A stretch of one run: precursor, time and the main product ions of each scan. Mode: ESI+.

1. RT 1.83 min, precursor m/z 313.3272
{295.0787, 1000} {101.0983, 795} {109.0867, 699} {186.9280, 677} {294.7719, 666} {137.0529, 603} {296.3615, 519} {251.0533, 517} {258.1785, 455} {271.1006, 440} {254.3028, 428} {138.1467, 426} {153.9908, 420} {243.0845, 388}

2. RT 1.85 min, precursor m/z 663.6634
{607.3053, 1000} {551.1539, 453} {551.3232, 429} {552.2927, 414} {608.3248, 319} {549.2928, 261} {601.1276, 244} {496.2096, 223} {495.2567, 200} {336.1612, 158} {599.8845, 140} {618.2416, 114} {644.8756, 112} {615.0004, 102}

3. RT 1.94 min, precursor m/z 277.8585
{260.9978, 1000} {135.0217, 917} {258.9349, 790} {259.2233, 605} {258.0223, 577} {152.9907, 546} {109.0833, 446} {247.9588, 387} {184.9910, 333} {232.9620, 332} {260.0202, 236} {177.0410, 38}

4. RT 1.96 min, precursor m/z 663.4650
{607.2532, 1000} {551.2893, 991} {608.3150, 444} {552.2605, 403} {549.2355, 235} {495.2416, 216} {496.2394, 198} {646.0273, 121} {337.1868, 105} {572.8994, 104} {306.0217, 92} {644.0992, 88} {571.2718, 76} {600.8080, 76}

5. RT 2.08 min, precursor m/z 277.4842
{258.9358, 1000} {233.9911, 977} {233.0139, 667} {235.2094, 580} {248.0844, 567} {207.1159, 549} {231.9073, 442} {218.9280, 414} {150.0222, 330} {157.0217, 328} {217.9593, 268} {103.0539, 225} {261.1450, 182} {164.9897, 173}

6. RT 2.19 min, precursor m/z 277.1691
{257.2759, 1000} {207.0532, 508} {232.9537, 463} {228.0219, 366} {260.0843, 303} {230.9329, 292} {261.2245, 254} {247.0209, 232} {187.0218, 209} {259.2135, 208} {257.0533, 190} {258.9095, 177} {213.9580, 82} {252.7396, 81}

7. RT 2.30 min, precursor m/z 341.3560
{265.2638, 1000} {285.2154, 848} {123.0474, 725} {329.8661, 717} {322.3979, 715} {324.1290, 671} {320.9904, 587} {229.0350, 514} {186.1154, 513} {296.2301, 490} {323.3569, 461} {298.9598, 438} {307.0220, 416} {179.9903, 370}

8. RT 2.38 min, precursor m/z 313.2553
{295.1982, 1000} {296.2646, 871} {257.2141, 731} {295.9808, 575} {206.0844, 522} {237.2093, 457} {268.1155, 418} {123.0479, 418} {238.2610, 358} {293.0533, 344} {237.9908, 341} {297.2718, 329} {282.1958, 319} {298.1778, 314}

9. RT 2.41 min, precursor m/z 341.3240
{137.0675, 1000} {312.1990, 798} {322.2687, 549} {314.2385, 528} {323.1696, 511} {265.2245, 505} {283.0535, 499} {255.0528, 456} {226.1781, 449} {330.0456, 443} {316.9904, 390} {314.8969, 360} {266.1779, 331} {123.1509, 320}

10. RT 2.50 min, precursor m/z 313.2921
{295.1957, 1000} {295.0157, 702} {296.2753, 563} {137.0392, 532} {257.1591, 511} {310.8027, 468} {169.2104, 450} {237.1724, 435} {171.0220, 426} {140.0013, 417} {215.1780, 364} {149.0777, 358} {269.2197, 337} {307.1165, 315}

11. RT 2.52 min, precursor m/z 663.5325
{551.3031, 1000} {607.3244, 802} {552.2930, 427} {495.1981, 171} {616.7694, 121} {608.4655, 111} {573.8082, 105} {608.2107, 104} {218.0844, 92} {609.7472, 87} {496.2081, 71} {549.3326, 66} {654.3659, 63} {550.3013, 60}

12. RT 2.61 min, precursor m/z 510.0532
{492.0984, 1000} {494.0090, 950} {450.2522, 926} {421.9877, 853} {379.9744, 826} {375.2043, 762} {441.9587, 691} {490.9855, 676} {448.0730, 673} {305.8732, 643} {258.9293, 610} {445.8720, 607} {491.8404, 535} {281.0212, 528}

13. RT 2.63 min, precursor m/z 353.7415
{284.9578, 1000} {335.1426, 899} {334.1547, 639} {214.9590, 630} {164.9345, 512} {320.9680, 447} {297.1736, 385} {244.1156, 312} {286.0138, 296} {286.9551, 268} {308.0305, 260} {318.9799, 250} {216.8948, 242} {291.8968, 234}

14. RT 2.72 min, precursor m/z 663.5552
{607.2748, 1000} {551.1982, 744} {552.2723, 668} {608.3322, 551} {495.2994, 524} {496.2926, 322} {551.4294, 253} {575.8163, 216} {607.7660, 151} {614.4059, 136} {625.9264, 128} {631.3348, 127} {393.0844, 126} {471.1042, 124}

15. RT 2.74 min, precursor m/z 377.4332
{251.0898, 1000} {159.0588, 714} {251.2884, 587} {253.1405, 516} {331.0916, 508} {252.0910, 353} {155.1759, 346} {182.0340, 331} {171.1553, 322} {333.2045, 311} {373.9457, 284} {362.0285, 277} {196.9835, 273} {361.2615, 261}

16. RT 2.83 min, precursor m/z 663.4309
{607.3101, 1000} {551.2576, 920} {552.3279, 591} {495.2130, 567} {608.2430, 325} {496.2856, 251} {577.0536, 165} {553.3170, 142} {585.1824, 130} {565.2094, 126} {590.2726, 120} {637.0566, 109} {641.6848, 100} {550.3289, 95}

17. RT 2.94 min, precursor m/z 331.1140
{313.2427, 1000} {314.2321, 342} {270.3044, 127} {152.0678, 104} {237.2172, 92} {225.8973, 84} {191.0530, 81} {302.7742, 78} {199.0336, 77} {305.9279, 63} {286.9337, 56} {270.9763, 50} {310.1467, 49} {239.2409, 48}

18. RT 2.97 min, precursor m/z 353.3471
{214.9854, 1000} {307.0784, 723} {334.0932, 709} {284.9624, 628} {164.9884, 539} {312.8708, 352} {335.0744, 308} {253.8972, 302} {241.0713, 251} {325.9989, 204} {338.1780, 187} {227.0219, 186} {311.2752, 173} {313.0288, 170}

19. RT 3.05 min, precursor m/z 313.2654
{177.0257, 1000} {188.0363, 567} {144.9961, 289} {257.2969, 211} {295.1428, 210} {206.0848, 184} {294.0425, 179} {269.1934, 148} {133.0545, 145} {223.0531, 126} {168.9118, 113} {209.9906, 111} {117.1109, 102} {135.0528, 102}

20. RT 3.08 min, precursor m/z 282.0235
{221.0493, 1000} {247.2173, 707} {177.0162, 416} {265.1206, 412} {149.0279, 405} {238.9022, 366} {222.0728, 355} {180.0242, 332} {263.0579, 314} {163.1949, 293} {253.2092, 204} {262.0589, 200} {218.9668, 197} {164.9445, 179}

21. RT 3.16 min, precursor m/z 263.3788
{245.2104, 1000} {202.1190, 338} {219.8669, 326} {120.9592, 270} {203.1783, 224} {179.0523, 173} {201.9279, 161} {143.0175, 150} {145.0535, 84} {237.7357, 67} {230.9590, 38}

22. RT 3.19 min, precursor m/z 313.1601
{188.0233, 1000} {285.1781, 880} {199.9593, 772} {293.1783, 663} {152.0530, 661} {251.0842, 621} {295.2498, 521} {187.0409, 507} {277.0923, 500} {149.1260, 458} {111.1153, 454} {268.0391, 429} {297.8475, 400} {153.1781, 382}

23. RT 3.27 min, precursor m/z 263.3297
{245.1526, 1000} {121.0581, 958} {199.1468, 750} {246.1786, 731} {233.2098, 710} {205.0840, 703} {180.0215, 376} {175.1447, 165} {105.1116, 106} {244.2354, 75} {205.9154, 43} {243.2297, 35}

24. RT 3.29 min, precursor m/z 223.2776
{205.0601, 1000} {191.0752, 726} {179.1299, 536} {205.2556, 354} {177.1245, 276} {164.0077, 269} {163.1956, 223} {144.9852, 183} {151.1123, 175} {173.1288, 165} {160.9281, 131} {165.1769, 125} {193.0531, 114} {119.1559, 105}

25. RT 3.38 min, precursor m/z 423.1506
{382.1783, 1000} {311.1725, 899} {228.1156, 873} {240.1302, 791} {394.4325, 749} {364.2101, 704} {292.9592, 614} {392.0094, 582} {388.0809, 551} {405.8034, 547} {310.0850, 540} {365.0531, 499} {398.7415, 476} {380.1156, 452}

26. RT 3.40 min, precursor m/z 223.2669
{164.0620, 1000} {204.8845, 979} {178.0735, 958} {121.0842, 772} {151.1155, 685} {191.0003, 579} {179.0173, 440} {192.0219, 407} {203.0222, 383} {181.1158, 348} {176.1781, 345} {144.9907, 153} {205.1436, 127} {133.0787, 71}

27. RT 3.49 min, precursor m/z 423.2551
{406.0345, 1000} {358.9597, 951} {406.4731, 948} {361.1781, 901} {406.9684, 771} {214.1779, 736} {260.9908, 687} {365.9926, 623} {336.2006, 602} {379.0225, 597} {247.0220, 584} {350.1693, 552} {394.1780, 545} {325.3029, 483}

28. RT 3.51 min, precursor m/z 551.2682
{532.0642, 1000} {533.1123, 946} {534.1088, 667} {315.0511, 478} {297.0590, 311} {500.0396, 295} {515.0421, 290} {488.9839, 267} {271.1414, 251} {466.0160, 244} {338.1109, 231} {487.9698, 197} {253.0029, 175} {474.0506, 174}

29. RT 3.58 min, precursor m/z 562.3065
{446.9705, 1000} {503.9759, 829} {514.9873, 811} {486.9828, 714} {544.0183, 318} {504.9687, 307} {447.9566, 279} {487.9648, 278} {442.9910, 271} {528.9896, 236} {516.0018, 221} {547.0245, 167} {497.0390, 143} {470.9926, 139}

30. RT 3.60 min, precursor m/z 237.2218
{193.0055, 1000} {137.0280, 537} {149.0005, 428} {138.9944, 335} {147.0379, 154} {108.9856, 121} {111.0285, 121} {165.0016, 110} {167.0059, 86} {119.1262, 86} {174.9466, 81} {177.0294, 79} {150.9990, 75} {195.0150, 72}

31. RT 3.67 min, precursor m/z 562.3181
{446.9745, 1000} {486.9881, 693} {515.0315, 686} {503.9198, 448} {447.9720, 247} {504.9244, 204} {528.9467, 199} {456.9948, 187} {515.9696, 178} {543.9592, 167} {487.9860, 167} {443.0233, 150} {484.9510, 113} {544.9502, 113}

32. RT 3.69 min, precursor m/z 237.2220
{192.9886, 1000} {137.0892, 462} {149.0405, 339} {139.0309, 266} {163.0467, 145} {167.0179, 141} {111.1433, 124} {164.9916, 116} {191.0660, 113} {119.0630, 106} {178.9314, 101} {146.9859, 98} {110.9461, 95} {174.9792, 90}

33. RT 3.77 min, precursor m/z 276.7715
{231.9928, 1000} {230.7957, 663} {167.1776, 246} {262.0211, 215} {211.2406, 170} {127.0215, 159} {265.8966, 158} {217.9590, 151} {168.9896, 107} {247.9888, 93} {222.9894, 83} {229.0219, 68} {109.0830, 67} {235.8966, 49}

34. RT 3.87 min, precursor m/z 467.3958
{423.2331, 1000} {449.1307, 620} {448.1403, 574} {451.0548, 417} {453.0594, 409} {450.1488, 371} {213.0339, 364} {447.1696, 319} {413.2899, 225} {215.0546, 197} {406.9548, 192} {277.0954, 179} {256.0422, 178} {272.9595, 170}

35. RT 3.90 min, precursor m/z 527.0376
{511.1013, 1000} {508.1073, 585} {509.1603, 537} {490.1366, 473} {491.1323, 346} {510.1269, 303} {512.0803, 299} {493.0505, 290} {507.1055, 215} {513.2480, 197} {490.8352, 163} {492.0955, 153} {291.0076, 144} {475.0813, 137}

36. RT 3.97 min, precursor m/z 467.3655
{317.1165, 1000} {423.1668, 628} {450.2038, 623} {456.3969, 484} {407.7775, 450} {448.8594, 354} {415.0849, 329} {409.0369, 309} {407.0242, 289} {389.9118, 275} {315.0486, 256} {448.1031, 228} {349.0602, 227} {449.1897, 219}

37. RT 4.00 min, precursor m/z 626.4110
{371.9864, 1000} {591.9243, 925} {588.8975, 893} {606.7416, 724} {563.0636, 717} {562.2452, 704} {386.1704, 660} {598.0130, 612} {578.0996, 594} {373.9246, 594} {391.2406, 574} {396.9124, 542} {571.2719, 532} {608.7772, 505}

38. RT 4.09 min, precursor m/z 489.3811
{445.1953, 1000} {177.0312, 927} {251.0543, 656} {401.2377, 618} {239.0891, 497} {295.0461, 486} {221.0989, 382} {189.0144, 378} {215.0547, 349} {145.0690, 259} {383.1455, 229} {175.0715, 219} {283.1147, 216} {446.1380, 211}

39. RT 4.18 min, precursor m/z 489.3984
{445.2502, 1000} {239.0682, 936} {290.9614, 770} {177.0107, 743} {144.9665, 625} {221.0472, 567} {215.0119, 547} {295.1689, 532} {401.2066, 487} {189.0778, 426} {470.1278, 423} {283.1461, 410} {472.1073, 378} {383.2088, 376}

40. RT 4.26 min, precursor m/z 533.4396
{402.0956, 1000} {489.2854, 861} {239.0659, 747} {445.1967, 729} {283.0620, 630} {295.0743, 587} {215.0753, 436} {176.8761, 427} {251.1475, 401} {221.0819, 383} {177.0825, 359} {427.2219, 355} {339.0710, 353} {189.0803, 350}

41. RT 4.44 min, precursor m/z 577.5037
{533.2950, 1000} {215.0833, 840} {283.1632, 774} {307.0273, 594} {339.2204, 494} {489.1842, 473} {471.2070, 448} {277.1162, 440} {383.1936, 393} {322.9468, 388} {239.0723, 372} {189.0541, 364} {445.3221, 357} {295.0548, 356}

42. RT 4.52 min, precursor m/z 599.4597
{580.1108, 1000} {303.0128, 962} {321.1353, 820} {555.1053, 510} {556.3007, 420} {551.9865, 397} {399.9324, 391} {509.0468, 387} {511.2043, 382} {423.1727, 363} {581.4835, 336} {347.9280, 323} {468.8955, 317} {443.7405, 295}

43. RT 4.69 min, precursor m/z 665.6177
{577.1985, 1000} {621.2280, 480} {283.1017, 390} {259.1997, 345} {215.0560, 341} {427.1929, 311} {516.1469, 305} {265.1031, 295} {607.8030, 281} {647.0697, 277} {383.1490, 267} {338.9865, 263} {221.0031, 239} {489.1929, 236}

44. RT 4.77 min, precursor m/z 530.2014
{414.9549, 1000} {454.9904, 939} {512.0244, 761} {471.9836, 562} {478.9373, 505} {493.9984, 474} {513.0273, 455} {473.0403, 247} {439.0051, 229} {453.9862, 208} {480.0002, 204} {499.9423, 193} {466.0898, 186} {278.9538, 180}

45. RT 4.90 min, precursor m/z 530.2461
{414.9977, 1000} {512.0122, 887} {455.0264, 830} {493.9982, 641} {472.0018, 542} {513.0200, 470} {479.0251, 462} {454.0399, 344} {455.9756, 305} {415.9557, 242} {494.9890, 199} {472.9664, 187} {439.0088, 178} {479.9819, 136}

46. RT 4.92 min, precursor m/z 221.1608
{111.0121, 1000} {193.0356, 579} {165.0489, 270} {175.1600, 176} {201.2095, 86} {126.9590, 81} {177.0206, 80} {137.0648, 68} {154.8966, 55} {179.0834, 52} {153.0533, 36} {121.0798, 20}

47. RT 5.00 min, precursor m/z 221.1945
{111.0370, 1000} {193.0094, 366} {191.0062, 283} {137.1205, 281} {175.0665, 191} {201.0694, 178} {177.1156, 177} {203.0993, 108} {164.9860, 90} {201.7720, 66} {141.1150, 48} {106.9852, 33} {154.9014, 33} {139.0523, 33}

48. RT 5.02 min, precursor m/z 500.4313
{261.0381, 1000} {443.0674, 542} {262.0447, 151} {444.0241, 111} {263.0650, 77} {379.0947, 44} {259.0743, 21}

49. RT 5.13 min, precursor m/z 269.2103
{251.0658, 1000} {209.0990, 748} {207.0927, 592} {225.0876, 518} {141.0703, 355} {233.0713, 315} {219.0810, 229} {165.1304, 203} {181.1020, 184} {179.1494, 117} {111.1174, 99} {175.1597, 98} {195.1032, 89} {205.1216, 76}

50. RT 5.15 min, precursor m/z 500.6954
{443.0533, 1000} {444.0278, 286} {296.9725, 265} {251.0529, 239} {294.9881, 222} {458.0404, 151} {472.1208, 136} {277.0923, 133} {484.0822, 98} {457.0401, 95} {458.6790, 95} {263.0364, 83} {482.1763, 79} {467.9776, 78}

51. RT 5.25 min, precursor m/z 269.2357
{251.0907, 1000} {209.0797, 692} {207.0716, 635} {225.0894, 439} {233.0741, 399} {141.0486, 358} {165.0517, 221} {219.0775, 205} {111.1391, 131} {181.0818, 104} {175.0953, 103} {205.0939, 89} {179.1131, 71} {208.1118, 62}

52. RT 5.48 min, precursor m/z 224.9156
{181.0488, 1000} {207.1039, 767} {179.0352, 337} {205.0529, 316} {165.0266, 125} {113.0375, 121} {191.0591, 116} {175.0412, 115} {147.1161, 103} {177.0957, 102} {139.1673, 98} {206.7880, 71} {196.0314, 70} {191.9556, 69}

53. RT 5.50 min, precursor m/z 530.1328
{291.0792, 1000} {512.0603, 622} {292.0655, 559} {414.9747, 472} {455.0410, 421} {513.0449, 388} {471.0391, 361} {293.1049, 354} {260.0381, 350} {305.0545, 331} {494.0318, 306} {472.0092, 301} {259.0092, 282} {479.0462, 268}

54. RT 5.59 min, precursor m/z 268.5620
{251.0682, 1000} {207.0600, 774} {225.0750, 699} {209.0788, 651} {233.0843, 356} {141.0303, 304} {249.0715, 191} {205.0784, 169} {165.0519, 161} {175.0839, 141} {167.0727, 137} {219.0190, 134} {177.1156, 116} {183.0920, 113}

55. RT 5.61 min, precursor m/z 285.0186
{223.0490, 1000} {265.0861, 193} {267.0883, 155} {221.0436, 137} {235.2081, 119} {179.0899, 104} {207.0656, 93} {224.1055, 92} {251.1250, 67} {139.0391, 61} {180.9880, 51} {236.0644, 43} {237.0540, 41} {195.0011, 41}

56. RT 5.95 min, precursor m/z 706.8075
{560.3527, 1000} {561.3227, 380} {398.3064, 324} {399.2945, 68} {562.3724, 45} {366.3264, 37} {380.2480, 36}

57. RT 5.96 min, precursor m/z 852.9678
{706.4279, 1000} {707.4220, 408} {398.3177, 236} {708.4371, 124} {560.3232, 41} {380.3289, 37} {399.2798, 36}

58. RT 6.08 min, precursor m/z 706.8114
{560.3453, 1000} {398.3533, 404} {561.3588, 331} {423.1978, 161} {562.3298, 77} {399.3365, 65} {687.0328, 61} {424.2407, 59} {688.2252, 49} {689.0822, 49} {437.0814, 44} {670.2378, 39} {690.2054, 39} {644.0015, 38}

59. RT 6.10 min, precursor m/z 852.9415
{706.4010, 1000} {707.4131, 482} {602.0378, 270} {603.0239, 197} {398.3131, 164} {601.0773, 143} {542.0631, 123} {850.4631, 120} {600.0835, 86} {522.1761, 83} {708.3696, 73} {834.1270, 66} {512.1464, 61} {832.1750, 57}

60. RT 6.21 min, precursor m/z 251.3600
{209.0663, 1000} {139.0728, 772} {168.0250, 735} {167.0369, 727} {233.0448, 402} {193.0348, 309} {191.0762, 225} {161.0252, 205} {111.1130, 156} {205.1053, 149} {173.0421, 138} {159.0009, 129} {181.0261, 122} {177.0814, 121}

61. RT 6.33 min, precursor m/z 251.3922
{233.0526, 1000} {139.0649, 972} {209.0702, 701} {168.0500, 657} {205.0959, 562} {167.0261, 529} {173.0682, 248} {177.1114, 224} {231.0371, 218} {189.1046, 169} {163.1239, 164} {191.0604, 145} {203.0805, 144} {208.0673, 136}

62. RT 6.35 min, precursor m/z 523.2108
{273.0573, 1000} {271.0798, 307} {275.0731, 164} {274.0696, 124} {505.1376, 92} {253.0912, 56} {260.9880, 45} {269.0795, 45} {251.1421, 43} {272.1381, 42} {503.1672, 41} {503.9790, 40} {397.0972, 39} {448.1696, 35}

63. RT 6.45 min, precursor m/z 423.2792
{393.1766, 1000} {261.1204, 316} {202.9989, 302} {405.1622, 287} {394.1747, 162} {404.2258, 101} {403.2433, 99} {201.0116, 91} {363.1956, 69} {259.1592, 59} {406.2143, 52} {281.0167, 38} {262.0836, 34} {391.2463, 31}

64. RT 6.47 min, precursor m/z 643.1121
{584.0500, 1000} {585.0330, 371} {567.0631, 314} {625.0437, 272} {623.9821, 222} {568.0455, 145} {607.0667, 142} {566.1248, 134} {586.0618, 81} {626.0633, 79} {608.1113, 71} {548.9477, 47} {589.0533, 41} {550.1409, 37}

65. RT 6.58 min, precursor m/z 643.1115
{584.0232, 1000} {585.0627, 554} {624.0708, 392} {625.0227, 369} {567.0279, 268} {625.9541, 195} {623.0653, 192} {586.0420, 135} {391.1322, 118} {568.0361, 97} {597.9875, 85} {565.9319, 84} {627.0877, 82} {607.0901, 82}

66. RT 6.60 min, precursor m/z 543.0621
{484.1209, 1000} {291.0712, 988} {499.1160, 890} {483.0589, 883} {455.1021, 607} {485.1274, 563} {525.1391, 498} {412.0970, 413} {486.0996, 375} {526.1990, 324} {413.0526, 298} {497.1090, 273} {415.0992, 273} {441.0312, 250}

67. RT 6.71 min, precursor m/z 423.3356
{202.9917, 1000} {405.2086, 963} {261.1230, 824} {406.1083, 255} {404.2188, 237} {393.1990, 203} {335.1536, 171} {366.0934, 136} {403.0981, 114} {204.0433, 76} {291.0566, 66} {185.0742, 61} {200.9903, 60} {305.2476, 58}

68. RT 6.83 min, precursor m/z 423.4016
{405.1719, 1000} {203.0088, 354} {261.1412, 314} {406.1808, 209} {243.1379, 125} {262.0844, 52} {407.1930, 48} {404.2288, 39} {303.1490, 26} {412.7094, 26} {339.1780, 23}

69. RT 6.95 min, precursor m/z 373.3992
{258.9825, 1000} {261.0215, 361} {259.9981, 124} {355.1661, 65} {262.0586, 42} {203.0700, 20}

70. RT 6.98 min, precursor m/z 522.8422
{503.0953, 1000} {504.0890, 795} {273.0737, 703} {505.0823, 433} {487.0860, 284} {280.0355, 217} {469.1613, 177} {233.0850, 177} {506.1051, 149} {477.1808, 146} {289.0537, 118} {301.0182, 116} {459.0861, 114} {197.0289, 114}

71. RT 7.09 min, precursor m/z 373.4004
{259.0204, 1000} {261.0108, 644} {260.0131, 113} {272.9996, 82} {355.1876, 57} {202.9901, 34} {262.0271, 33} {274.0562, 31}

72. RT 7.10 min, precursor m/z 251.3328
{141.0367, 1000} {177.0706, 566} {175.0882, 234} {189.0628, 178} {147.1139, 130} {219.0244, 118} {157.0812, 114} {111.1290, 89} {133.1139, 85} {209.0913, 53} {119.0775, 52} {191.0413, 46} {176.0620, 36} {173.0526, 31}

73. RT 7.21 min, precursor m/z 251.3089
{141.0499, 1000} {177.0273, 643} {175.0835, 291} {231.0695, 248} {233.0741, 232} {205.1115, 212} {133.0916, 189} {147.1335, 172} {218.9834, 162} {209.0266, 152} {200.9912, 146} {208.0386, 133} {189.0876, 132} {157.0238, 117}

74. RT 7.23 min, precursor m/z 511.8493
{467.1430, 1000} {274.0644, 674} {259.0499, 602} {261.0574, 464} {245.0246, 368} {273.0742, 357} {495.2606, 298} {441.2263, 269} {387.1978, 251} {468.0748, 237} {189.9919, 226} {493.1877, 224} {369.1715, 194} {275.1358, 188}

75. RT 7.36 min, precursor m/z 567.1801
{223.0745, 1000} {181.0376, 202} {224.1285, 184} {549.1919, 103} {285.1098, 72} {548.1407, 63} {547.1018, 55} {315.1290, 43} {194.0293, 42} {533.2235, 41} {234.1131, 40} {221.9737, 38} {182.0529, 36} {266.0576, 36}

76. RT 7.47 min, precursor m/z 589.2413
{261.0077, 1000} {262.0476, 157} {307.0493, 127} {570.1472, 104} {569.0993, 87} {245.0693, 85} {571.1653, 67} {572.1724, 62} {527.1285, 54} {289.0619, 52} {204.9883, 51} {246.0434, 39} {542.0575, 39} {305.0331, 29}

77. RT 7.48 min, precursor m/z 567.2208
{223.0670, 1000} {509.2694, 734} {181.0703, 170} {549.1135, 151} {353.1338, 124} {224.0744, 118} {285.0738, 99} {183.0776, 98} {550.1368, 92} {548.2076, 84} {266.0430, 75} {193.9823, 68} {222.0748, 64} {547.1455, 54}

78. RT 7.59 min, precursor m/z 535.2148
{267.0681, 1000} {224.0618, 717} {269.1098, 632} {251.0703, 294} {233.0638, 144} {223.0855, 141} {268.1366, 131} {517.0762, 129} {197.0959, 117} {192.0491, 112} {181.0671, 108} {516.7528, 93} {225.0512, 93} {207.1017, 70}

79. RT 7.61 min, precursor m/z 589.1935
{261.0256, 1000} {245.0193, 173} {262.0771, 116} {570.1760, 109} {323.0544, 95} {572.1464, 81} {571.0972, 68} {529.0986, 68} {545.1183, 64} {345.1021, 61} {289.1745, 55} {546.0686, 54} {569.1180, 43} {246.1274, 41}

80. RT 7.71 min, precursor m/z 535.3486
{269.0917, 1000} {224.1195, 603} {251.0837, 488} {267.0859, 403} {517.0584, 382} {223.0695, 189} {207.0883, 117} {209.0803, 110} {516.6293, 107} {268.0736, 106} {233.0497, 104} {181.0780, 100} {225.0663, 95} {518.0175, 95}

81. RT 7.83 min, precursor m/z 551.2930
{223.0739, 1000} {267.0781, 833} {251.0649, 521} {285.0823, 429} {533.1746, 232} {224.0249, 206} {181.0129, 191} {197.0655, 158} {301.0810, 151} {207.1194, 124} {195.0750, 93} {225.0592, 86} {266.1467, 76} {268.0865, 75}

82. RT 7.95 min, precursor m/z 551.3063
{223.0648, 1000} {267.0930, 360} {224.1040, 314} {285.0923, 275} {181.0734, 272} {251.0739, 121} {207.0752, 95} {194.0686, 79} {225.0872, 79} {197.0165, 71} {533.2406, 69} {195.0199, 65} {192.0469, 59} {265.9617, 58}

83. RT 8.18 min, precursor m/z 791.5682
{407.2086, 1000} {773.3526, 525} {481.2004, 514} {333.1649, 482} {480.0958, 238} {482.2153, 216} {408.2397, 185} {774.3177, 176} {479.1785, 174} {772.2361, 170} {771.2130, 162} {335.1310, 160} {557.1770, 104} {334.1930, 97}

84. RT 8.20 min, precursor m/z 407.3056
{347.1794, 1000} {203.0266, 987} {321.1567, 832} {335.1649, 792} {387.1934, 570} {389.2543, 568} {348.1850, 438} {267.1200, 411} {309.1057, 354} {388.2337, 353} {349.1110, 320} {277.1723, 298} {249.0728, 226} {295.0646, 225}

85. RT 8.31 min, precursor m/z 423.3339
{405.2192, 1000} {406.2106, 383} {311.1518, 252} {404.3006, 231} {281.1496, 230} {353.1418, 195} {403.2815, 187} {251.0745, 179} {407.1224, 164} {323.1360, 160} {387.2304, 144} {395.2441, 144} {389.0392, 136} {207.1086, 135}

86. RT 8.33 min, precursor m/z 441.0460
{421.2292, 1000} {423.2368, 659} {221.1303, 450} {422.2436, 325} {405.2784, 231} {403.2285, 187} {393.2772, 172} {301.1140, 123} {297.1447, 117} {424.1947, 114} {343.1545, 114} {283.1192, 105} {311.1979, 98} {213.0386, 94}

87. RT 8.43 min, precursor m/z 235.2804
{159.0990, 1000} {189.1014, 818} {191.1116, 657} {175.0749, 647} {185.0798, 622} {203.0888, 457} {176.0839, 397} {157.1275, 352} {147.0883, 332} {131.1118, 266} {207.0885, 256} {193.0627, 243} {161.1039, 155} {217.0608, 146}

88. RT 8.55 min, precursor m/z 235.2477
{159.1068, 1000} {189.0848, 639} {175.0937, 639} {203.1227, 527} {191.0824, 496} {157.0833, 388} {185.0661, 381} {147.1053, 344} {193.1196, 284} {207.0974, 274} {131.0612, 213} {179.1142, 209} {176.1033, 188} {139.0621, 156}

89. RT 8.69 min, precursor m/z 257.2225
{237.1263, 1000} {210.8344, 546} {199.0223, 477} {239.1089, 472} {227.1008, 464} {197.0533, 389} {213.2092, 366} {211.1837, 344} {238.1383, 334} {152.0222, 282} {157.0074, 195} {240.9278, 187} {170.2095, 171}

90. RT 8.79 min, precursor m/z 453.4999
{435.2129, 1000} {417.2020, 420} {436.2133, 223} {281.1635, 139} {299.0989, 127} {434.2700, 117} {279.1144, 103} {418.2049, 101} {243.1003, 99} {389.2204, 96} {241.0875, 89} {437.2748, 86} {280.1950, 62} {399.2350, 55}

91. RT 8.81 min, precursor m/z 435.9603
{417.1792, 1000} {279.0857, 433} {416.2271, 378} {278.0718, 349} {389.2091, 280} {418.1762, 277} {280.1072, 263} {277.0690, 241} {261.1191, 206} {281.1257, 204} {399.1831, 167} {402.1715, 161} {307.0931, 154} {253.0934, 135}

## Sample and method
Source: Fungi
Instrument: amaZon X
Preparation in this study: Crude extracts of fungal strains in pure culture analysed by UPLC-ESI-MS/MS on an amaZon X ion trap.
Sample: material: crude extract of pure fungal culture; method: UPLC-ESI-MS/MS, amaZon X; setting: root endosphere isolate
Dataset: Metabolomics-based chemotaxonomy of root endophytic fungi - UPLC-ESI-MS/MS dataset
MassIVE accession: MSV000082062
